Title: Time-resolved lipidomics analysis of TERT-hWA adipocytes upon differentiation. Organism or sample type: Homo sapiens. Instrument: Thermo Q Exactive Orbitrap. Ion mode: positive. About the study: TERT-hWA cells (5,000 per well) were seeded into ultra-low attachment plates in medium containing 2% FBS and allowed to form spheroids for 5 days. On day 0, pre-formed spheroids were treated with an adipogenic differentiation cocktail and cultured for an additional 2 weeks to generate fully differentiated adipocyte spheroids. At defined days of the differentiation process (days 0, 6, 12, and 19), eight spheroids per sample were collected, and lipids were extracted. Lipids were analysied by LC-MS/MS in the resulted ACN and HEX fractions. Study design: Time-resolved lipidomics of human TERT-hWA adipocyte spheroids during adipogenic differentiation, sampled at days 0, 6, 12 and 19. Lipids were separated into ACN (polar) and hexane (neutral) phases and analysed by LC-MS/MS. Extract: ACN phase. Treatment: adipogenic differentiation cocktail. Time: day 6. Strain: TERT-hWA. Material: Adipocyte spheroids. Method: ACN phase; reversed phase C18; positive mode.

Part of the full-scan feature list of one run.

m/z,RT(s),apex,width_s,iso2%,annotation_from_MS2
788.617,783,1.5e6,40,13,PC 36:1; C44H86NO8P [M+H]+
531.478,786,2.8e5,19,-,
562.520,786,2.7e5,19,-,
548.505,789,1.6e7,19,8,C35H66NO3+
569.434,789,6.3e6,19,8,
576.536,789,5.1e6,19,8,
553.460,789,2.3e6,19,8,
475.415,789,5.4e5,16,-,
762.600,789,2.0e5,46,-,
758.222,794,8.2e6,13,56,
565.567,810,6.2e6,19,9,C36H73N2O2+
587.549,810,3.7e6,19,7,
610.625,810,2.1e6,19,10,
666.688,810,3.9e5,16,-,
603.523,810,3.0e5,19,-,
643.528,810,2.4e5,19,-,
638.573,810,1.9e5,19,-,
818.189,815,2.2e5,19,64,
617.512,818,1.9e5,16,-,
698.256,831,6.9e6,16,50,
726.287,831,1.9e5,13,51,
813.685,850,4.7e5,59,15,SM 42:2;O2; C47H93N2O6P [M+H]+
832.241,863,2.3e6,16,68,
647.459,866,4.0e6,16,11,
787.670,882,1.9e5,51,-,
772.275,901,2.9e6,16,59,
593.599,903,1.2e6,21,10,
615.581,903,6.5e5,21,10,
638.657,903,3.3e5,24,-,
906.260,922,5.6e5,16,73,
846.294,962,5.1e5,16,72,
815.701,970,2.2e5,61,18,
981.280,978,2.2e5,13,56,
980.279,978,2.2e5,13,-,
1054.298,1029,1.9e5,13,102,
1128.318,1074,1.6e5,13,-,
1129.318,1077,1.9e5,11,61,
760.823,1122,2.1e5,889,-,
498.902,1138,9.2e5,959,-,
770.852,1162,2.0e5,860,-,
705.583,1180,1.6e5,24,-,
359.241,1196,2.0e5,846,-,
317.115,1202,2.1e5,889,-,
351.100,1225,2.7e5,943,-,
905.757,1233,2.1e5,19,-,
900.803,1236,1.6e5,19,26,
624.848,1239,3.2e5,962,-,
874.786,1244,2.7e5,19,-,
879.742,1244,2.7e5,19,-,
634.877,1247,4.4e5,940,-,
702.864,1252,3.0e5,911,-,
430.914,1263,1.4e6,964,-,
566.889,1265,6.2e5,959,-,
902.818,1289,2.6e5,21,23,TG 54:3; C57H104O6 [M+NH4]+
907.773,1289,2.5e5,21,-,
876.802,1300,2.6e5,21,-,TG 52:2; C55H102O6 [M+NH4]+
881.757,1300,2.4e5,19,-,
692.836,1305,2.7e5,948,-,
558.858,1308,1.5e5,956,-,
556.861,1334,4.2e5,956,-,
614.819,1396,1.6e5,929,-,
384.208,1531,1.6e5,1151,-,
425.215,1571,1.9e5,1167,-,
314.269,1600,1.9e5,1108,-,
403.233,1619,1.9e5,730,-,
283.263,1621,4.8e5,1388,-,C18H35O2+
265.217,1621,1.9e5,735,-,
315.253,1621,1.7e5,770,-,
391.285,1624,8.9e6,799,-,
549.508,1624,1.4e6,469,-,
272.186,1624,2.3e5,932,-,
600.469,1624,1.6e5,953,-,
253.180,1626,1.7e5,918,-,
422.327,1626,1.5e5,817,-,
330.009,1629,2.9e5,788,-,
548.505,1632,3.6e6,469,-,C35H66NO3+
371.316,1632,7.8e5,812,-,C22H43O4+
264.254,1632,2.3e5,1004,-,
294.155,1632,2.0e5,844,-,
313.144,1634,3.2e6,871,-,C19H20O4 [M+H]+
475.415,1634,1.8e5,416,-,
304.249,1637,7.7e5,658,-,
550.511,1637,3.0e5,464,-,
392.288,1640,2.4e6,772,-,
327.078,1640,1.2e6,804,-,
378.249,1640,3.7e5,748,-,
424.364,1640,3.7e5,1188,-,
255.159,1640,3.3e5,602,-,
327.008,1642,2.9e6,868,-,
419.316,1642,5.9e5,727,-,C26H43O4+
350.327,1642,4.1e5,1317,-,C19H44NO4+
361.222,1642,3.9e5,685,-,Tributyl citrate; C18H32O7 [M+H]+
356.279,1645,1.6e5,658,-,
335.221,1645,1.5e5,719,-,
251.000,1648,2.2e5,658,-,
251.047,1650,4.2e5,852,-,
428.199,1650,1.6e5,663,-,
331.002,1653,8.6e5,844,-,
277.129,1653,5.9e5,865,-,C12H20O7 [M+H]+
262.913,1653,2.0e5,350,-,
545.340,1658,3.7e5,629,-,
369.125,1661,6.7e5,794,-,C21H22O4P+
251.186,1661,6.4e5,1258,-,C12H27O5+
297.242,1661,3.3e5,996,-,
328.082,1664,2.6e5,701,-,
556.443,1664,2.4e5,1015,-,
314.196,1664,1.6e5,735,-,
318.191,1672,2.1e5,751,-,
370.129,1672,1.7e5,677,-,
273.185,1677,3.5e5,762,-,
289.274,1677,2.6e5,873,-,
330.900,1680,1.9e5,408,-,
280.163,1682,1.3e6,823,-,
331.203,1685,2.5e5,605,-,
255.232,1685,1.9e5,908,-,
252.997,1687,1.6e5,640,-,
492.442,1690,1.8e5,318,-,
439.383,1690,1.7e5,974,-,
279.159,1693,7.2e6,825,-,C16H23O4+
329.005,1693,2.7e6,900,-,
284.961,1693,1.5e6,475,95,C6H12Cl3O4P [M+H]+
288.956,1693,4.7e5,475,-,
398.888,1695,1.7e5,432,-,
363.253,1701,1.9e5,663,-,
279.232,1701,1.5e5,865,-,
492.405,1711,5.2e5,658,-,C30H54NO4+
287.222,1714,4.4e5,658,-,
271.146,1716,4.2e5,695,-,
478.390,1719,3.2e5,624,-,
493.409,1722,2.3e5,443,-,
764.575,1722,2.2e5,592,-,
414.313,1722,1.9e5,459,-,
308.280,1724,3.6e5,1317,-,
363.172,1724,2.0e5,871,-,
328.012,1730,3.0e5,687,-,
267.196,1732,3.1e5,873,-,
420.320,1732,1.8e5,562,-,
540.448,1735,2.2e5,1033,-,
319.225,1738,1.7e5,1009,-,
562.366,1740,1.7e5,703,-,
438.379,1775,6.1e5,1274,-,C23H52NO6+
341.157,1780,1.6e5,616,-,
584.474,1783,1.7e5,895,-,
275.258,1796,2.9e5,910,-,
330.220,1799,2.6e5,1309,-,
285.131,1804,1.7e5,695,-,
259.191,1807,5.7e5,788,-,
482.406,1815,5.3e5,1277,-,C25H56NO7+
354.285,1815,4.2e5,951,-,
267.172,1823,3.9e5,1188,-,
299.147,1823,1.7e5,677,-,
468.390,1831,3.5e5,1279,-,
313.193,1833,5.5e5,828,-,
410.857,1836,2.7e5,1231,-,
483.409,1839,1.7e5,802,-,
570.459,1841,3.3e5,1049,-,C29H64NO9+
412.854,1841,1.8e5,1247,-,
614.485,1847,2.2e5,1148,-,
271.115,1847,2.2e5,735,-,
399.230,1855,3.0e5,871,-,
553.460,1863,7.4e5,477,-,
441.298,1873,3.4e5,1148,-,
313.162,1878,1.6e5,924,-,
269.136,1884,2.2e5,871,-,
342.869,1884,2.0e5,1140,-,
527.435,1892,1.5e5,722,-,
554.463,1900,3.1e5,475,-,
309.204,1902,2.4e5,849,-,
284.993,1905,1.6e5,281,-,
327.142,1908,1.9e5,677,-,
269.248,1910,1.9e5,868,-,
284.910,1913,3.3e5,1204,-,
272.942,1916,3.9e5,448,-,
329.157,1916,1.6e5,836,-,
283.152,1916,1.6e5,637,-,
272.150,1918,1.6e5,841,-,
349.060,1921,1.6e5,951,-,
291.253,1923,2.4e5,1028,-,
301.141,1929,2.3e6,1081,-,
478.844,1931,2.3e5,1271,-,
350.987,1931,2.1e5,879,-,
335.126,1934,1.2e6,1156,-,
354.895,1934,2.6e5,278,-,
348.990,1934,2.3e5,812,-,
526.432,1942,4.3e5,1274,-,C27H60NO8+
496.421,1942,2.8e5,1028,-,
546.832,1942,1.8e5,270,-,
383.204,1947,7.3e5,1247,-,
393.298,1947,3.4e5,286,-,
311.147,1947,2.0e5,860,-,
267.121,1947,1.9e5,849,-,
437.876,1947,1.8e5,985,-,
281.173,1947,1.8e5,977,-,
369.888,1947,1.5e5,972,-,
311.929,1950,2.3e5,263,-,
262.051,1950,1.6e5,353,-,
352.898,1953,8.5e5,305,-,
340.929,1953,5.5e5,414,-,
408.917,1953,4.1e5,255,-,
447.905,1953,3.6e5,170,-,
